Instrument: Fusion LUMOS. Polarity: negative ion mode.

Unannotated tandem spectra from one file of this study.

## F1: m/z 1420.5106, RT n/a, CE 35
512.229	234
612.213	999
623.249	252
742.736	209
857.296	317
875.312	377
1300.464	692
1301.464	237
1342.477	673

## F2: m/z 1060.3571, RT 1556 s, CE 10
548.160	55
690.243	47
852.296	368
853.302	360
854.315	43
936.320	49
937.324	41
954.331	104
955.332	132
997.336	98
1001.226	45
1014.350	625
1015.351	999
1016.347	250

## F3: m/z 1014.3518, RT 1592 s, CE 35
469.156	319
487.166	730
503.161	292
654.224	335
655.227	326
672.235	999
673.239	685
674.240	297
688.229	344
852.297	548
853.302	331
936.319	622
937.324	662
954.331	449

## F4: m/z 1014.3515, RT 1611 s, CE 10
364.125	48
600.214	46
654.224	72
672.235	551
673.238	252
852.298	398
853.301	271
854.303	54
894.309	66
936.319	190
937.322	145
954.329	185
955.333	160
1014.350	999

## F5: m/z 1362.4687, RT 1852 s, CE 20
152.978	15
154.974	7
248.960	53
1362.468	999

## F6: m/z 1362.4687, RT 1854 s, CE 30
152.978	13
154.973	42
170.944	10
179.056	31
248.960	46
290.088	71
951.328	23
1200.413	33
1201.418	13
1242.424	13
1284.433	14
1302.445	115
1303.453	57
1362.467	999

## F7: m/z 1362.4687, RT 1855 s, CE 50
154.051	652
154.973	641
221.067	602
290.088	999
306.119	441

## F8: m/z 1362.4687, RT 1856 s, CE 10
248.960	151
1362.468	999

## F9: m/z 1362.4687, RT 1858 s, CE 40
154.973	134
170.046	67
179.056	168
221.066	157
290.088	999
306.120	132
572.184	117
1242.419	98
1302.452	146
1303.449	68
1362.466	231

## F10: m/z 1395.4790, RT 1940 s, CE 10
248.959	80
520.909	32
688.230	48
1233.422	145
1234.423	38
1317.441	41
1335.454	113
1336.457	50
1395.474	999

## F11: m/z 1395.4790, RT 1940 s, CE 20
154.973	256
161.045	226
179.056	85
248.960	702
341.108	363
425.129	999
443.140	590
544.188	290
670.219	531
688.229	507
1275.431	475
1276.436	269
1317.450	302
1318.451	129

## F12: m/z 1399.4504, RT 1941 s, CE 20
179.055	31
348.129	27
364.123	37
672.237	38
690.245	60
691.249	11
875.313	51
876.318	12
1183.424	42
1243.445	99
1244.452	33
1285.456	63
1286.458	24
1399.463	999

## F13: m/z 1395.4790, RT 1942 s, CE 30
152.978	120
154.973	392
161.045	999
179.056	327
248.960	462
341.109	293
383.119	348
425.130	413
748.250	83
933.323	99
951.330	178
1215.419	98
1275.434	310
1276.437	131

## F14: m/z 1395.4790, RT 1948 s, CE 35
425.129	88
520.912	41
544.188	82
670.218	171
688.229	463
1233.421	173
1234.427	79
1275.432	558
1276.436	181
1317.443	999
1318.445	443
1335.461	63
